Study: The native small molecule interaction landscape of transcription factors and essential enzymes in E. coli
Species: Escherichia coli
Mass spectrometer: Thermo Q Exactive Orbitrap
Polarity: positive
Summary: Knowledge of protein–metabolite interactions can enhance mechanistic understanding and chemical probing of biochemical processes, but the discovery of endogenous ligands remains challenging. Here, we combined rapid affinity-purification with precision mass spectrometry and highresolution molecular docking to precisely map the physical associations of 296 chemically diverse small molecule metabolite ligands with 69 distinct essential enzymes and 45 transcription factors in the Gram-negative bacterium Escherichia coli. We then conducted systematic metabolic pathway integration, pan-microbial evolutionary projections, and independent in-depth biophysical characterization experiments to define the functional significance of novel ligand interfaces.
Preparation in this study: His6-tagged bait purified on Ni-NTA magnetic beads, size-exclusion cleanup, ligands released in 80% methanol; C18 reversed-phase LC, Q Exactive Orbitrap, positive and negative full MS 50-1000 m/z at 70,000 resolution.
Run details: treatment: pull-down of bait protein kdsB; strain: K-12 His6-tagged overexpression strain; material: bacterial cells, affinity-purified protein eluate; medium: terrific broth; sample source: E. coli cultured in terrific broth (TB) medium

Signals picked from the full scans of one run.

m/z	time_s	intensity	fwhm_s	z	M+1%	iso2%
293.243	447	1.1e5	28	-	-	-
877.815	449	9.2e4	24	-	-	-
477.379	451	1.7e6	5	-	-	-
493.374	451	4.7e5	5	-	-	-
118.259	451	1.5e5	31	-	-	-
583.410	452	6.2e5	8	1	38	-
529.439	453	6.4e7	6	1	32	4
545.434	453	1.8e7	6	1	33	4
561.428	453	1.0e7	6	1	34	5
497.433	453	3.4e6	5	1	34	-
488.313	453	1.3e6	5	-	-	-
513.428	453	9.1e5	5	-	-	-
118.156	453	9.0e5	9	-	-	-
235.139	453	4.0e5	13	-	-	-
450.300	453	2.0e5	5	-	-	-
220.245	453	1.8e5	38	-	-	-
131.154	453	1.7e5	18	-	-	-
466.295	453	1.4e5	6	-	-	-
118.225	453	1.3e5	70	-	-	-
123.091	453	1.2e5	19	-	-	-
235.335	454	5.5e5	44	-	-	-
488.441	454	4.1e5	6	-	-	-
329.246	454	9.0e4	10	-	-	-
516.331	455	3.7e6	5	1	26	-
532.326	455	7.4e5	5	-	-	-
488.298	455	2.4e5	5	-	-	-
118.094	455	1.5e5	11	-	-	-
689.533	457	6.7e5	6	-	-	-
733.559	458	8.3e5	5	-	-	-
777.585	459	4.2e5	5	-	-	-
543.454	460	1.3e7	7	1	38	6
559.449	460	3.7e6	8	1	33	5
575.444	460	2.8e6	8	1	35	-
155.154	460	1.4e5	7	-	-	-
877.775	460	1.3e5	169	-	-	-
597.426	461	2.6e5	7	-	-	-
118.097	461	1.8e5	11	-	-	-
105.138	461	1.2e5	11	-	-	-
265.134	461	1.1e5	24	-	-	-
541.460	464	2.7e6	5	1	32	-
573.449	464	7.3e5	4	-	-	-
557.454	464	7.1e5	4	-	-	-
141.102	465	1.4e5	22	-	-	-
268.256	466	1.5e5	14	-	-	-
238.246	467	2.7e5	35	-	-	-
257.219	469	4.4e6	47	-	-	-
677.536	469	1.6e6	5	-	-	-
709.526	469	1.1e6	5	-	-	-
693.531	469	1.1e6	5	-	-	-
585.486	470	2.4e6	5	1	39	-
601.480	470	7.3e5	5	-	-	-
1067.411	470	1.1e5	10	-	-	-
242.283	471	1.4e7	9	1	17	1
118.156	471	7.7e5	23	-	-	-
235.332	471	4.9e5	27	-	-	-
292.274	471	2.5e5	19	-	-	-
629.512	472	1.2e6	4	1	25	-
525.465	472	9.0e5	5	-	-	-
645.506	472	4.3e5	5	-	-	-
329.246	472	1.4e5	13	-	-	-
1377.019	472	9.0e4	12	-	-	-
118.092	475	1.5e5	8	-	-	-
118.088	476	9.6e5	29	-	-	-
717.564	476	3.9e5	5	-	-	-
241.230	476	1.0e5	12	-	-	-
279.264	477	3.9e5	49	-	-	-
118.157	478	9.6e5	42	-	-	-
258.217	478	1.3e5	33	-	-	-
353.207	479	1.7e5	81	-	-	-
365.132	479	9.5e4	5	-	-	-
258.223	481	6.7e5	47	-	-	-
235.336	481	3.9e5	8	-	-	-
118.020	481	1.7e5	24	-	-	-
199.216	481	1.6e5	31	-	-	-
292.180	481	1.5e5	10	-	-	-
164.143	481	1.5e5	20	-	-	-
518.406	481	1.2e5	8	-	-	-
235.145	483	2.8e5	7	-	-	-
146.154	487	1.9e5	70	-	-	-
155.154	487	1.3e5	8	-	-	-
642.399	488	5.3e5	6	-	-	-
235.142	494	6.0e5	50	-	-	-
182.190	494	1.4e5	8	-	-	-
612.503	495	4.5e5	4	-	-	-
568.477	496	4.2e5	5	-	-	-
584.472	496	3.3e5	5	-	-	-
118.157	497	9.7e5	9	-	-	-
500.370	497	5.9e5	4	-	-	-
836.607	497	5.0e5	6	-	-	-
880.632	497	2.3e5	5	-	-	-
518.406	497	1.7e5	18	-	-	-
748.555	498	1.1e6	6	1	41	-
792.581	498	8.9e5	5	1	40	-
118.087	498	6.3e5	14	-	-	-
764.546	498	6.1e5	5	-	-	-
808.577	498	5.0e5	5	1	26	-
452.394	498	2.9e5	5	-	-	-
118.225	498	1.3e5	17	-	-	-
704.529	500	1.5e6	5	1	60	-
660.503	500	1.5e6	6	1	33	-
676.498	500	8.0e5	5	1	41	-
720.524	500	7.2e5	6	1	39	-
632.471	500	6.4e5	5	-	-	-
118.162	500	1.3e5	12	-	-	-
544.420	500	1.3e5	6	-	-	-
242.283	501	4.8e7	21	1	17	1
616.477	501	8.0e5	6	1	38	-
142.158	502	2.9e5	12	-	-	-
572.451	502	1.8e5	6	-	-	-
1044.708	503	5.5e6	6	1	53	-
1088.734	503	4.1e6	6	1	64	-
912.629	503	4.0e6	6	1	58	15
1132.761	503	3.4e6	6	1	59	-
1060.703	503	2.7e6	6	1	65	24
1104.729	503	2.5e6	6	1	66	23
1176.787	503	2.4e6	5	-	-	-
868.603	503	2.4e6	6	1	57	-
1148.755	503	2.0e6	6	1	65	27
928.624	503	1.8e6	6	1	49	24
1220.813	503	1.7e6	5	-	-	-
1192.781	503	1.6e6	5	1	60	26
1264.839	503	1.1e6	5	-	-	-
1236.807	503	1.0e6	5	1	78	39
1309.886	503	8.9e5	5	1	61	25
1265.858	503	8.8e5	8	1	78	30
824.578	503	8.5e5	5	-	-	-
1280.833	503	7.9e5	5	1	68	-
1308.865	503	7.8e5	5	-	-	-
1353.916	503	5.9e5	5	1	83	-
1324.859	503	4.9e5	5	1	68	-
840.573	503	4.5e5	5	-	-	-
1352.893	503	4.4e5	5	-	-	-
1397.941	503	4.1e5	5	-	-	-
1441.968	503	2.7e5	5	-	-	-
956.656	504	5.7e6	6	1	51	16
1000.682	504	5.3e6	6	1	60	22
972.651	504	2.7e6	6	1	50	18
1016.676	504	2.6e6	6	1	62	27
884.599	504	9.7e5	6	1	45	-
118.156	504	9.7e5	13	-	-	-
1222.848	504	8.1e5	9	1	36	-
1134.792	504	6.6e5	7	1	41	-
1090.767	504	6.5e5	7	-	-	-
1179.823	504	3.2e5	6	-	-	-
628.477	504	1.3e5	5	-	-	-
672.503	504	1.3e5	8	-	-	-
982.701	505	6.1e5	6	1	61	-
998.696	505	4.2e5	6	-	-	-
199.216	505	1.6e5	19	-	-	-
938.675	507	1.7e6	5	-	-	-
954.670	507	9.4e5	5	1	60	-
1058.724	507	8.3e5	6	-	-	-
1014.697	507	8.1e5	6	1	57	-
1102.750	507	7.5e5	6	-	-	-
1118.744	507	5.5e5	6	1	51	-
1146.776	507	5.1e5	5	-	-	-
1162.770	507	4.1e5	5	-	-	-
1206.798	507	4.0e5	6	-	-	-
850.623	508	5.9e6	5	1	48	19
866.618	508	3.4e6	6	1	55	-
894.649	508	3.0e6	6	1	59	16
910.644	508	1.8e6	5	1	48	-
970.672	508	8.2e5	5	-	-	-
926.645	508	7.4e5	5	-	-	-
1074.719	508	5.7e5	4	1	76	-
1030.693	508	5.4e5	5	1	72	-
986.667	508	4.6e5	7	1	76	-
882.619	508	4.1e5	5	-	-	-
943.643	508	3.3e5	5	-	-	-
1190.803	508	3.3e5	5	-	-	-
1148.810	508	2.7e5	5	-	-	-
487.405	508	2.7e5	26	-	-	-
232.087	508	2.1e5	27	-	-	-
806.597	509	9.5e6	5	1	48	17
822.592	509	6.2e6	6	1	48	9
792.581	509	6.5e5	4	-	-	-
727.459	509	5.3e5	4	-	-	-
487.392	509	3.7e5	33	-	-	-
762.571	510	1.2e7	6	1	46	13
778.565	510	7.2e6	6	1	43	14
748.555	510	7.9e5	6	1	47	-
718.545	511	1.6e7	7	1	45	11
734.539	511	1.0e7	7	1	44	11
704.529	511	1.1e6	6	1	50	-
683.433	511	7.7e5	6	-	-	-
655.380	511	7.5e5	8	-	-	-
223.254	511	6.5e5	31	-	-	-
674.519	512	1.6e7	7	1	41	10
690.513	512	9.1e6	7	1	43	12
660.503	512	1.2e6	7	1	53	-
639.406	512	7.7e5	7	-	-	-
595.380	512	7.3e5	7	-	-	-
630.492	514	1.4e7	6	1	43	9
646.487	514	9.4e6	6	1	38	8
602.461	514	5.0e6	6	1	34	-
616.477	514	1.5e6	5	1	50	-
551.354	514	8.8e5	6	-	-	-
586.466	515	5.3e6	5	1	37	-
558.435	515	2.1e6	6	-	-	-
118.088	515	1.6e6	20	-	-	-
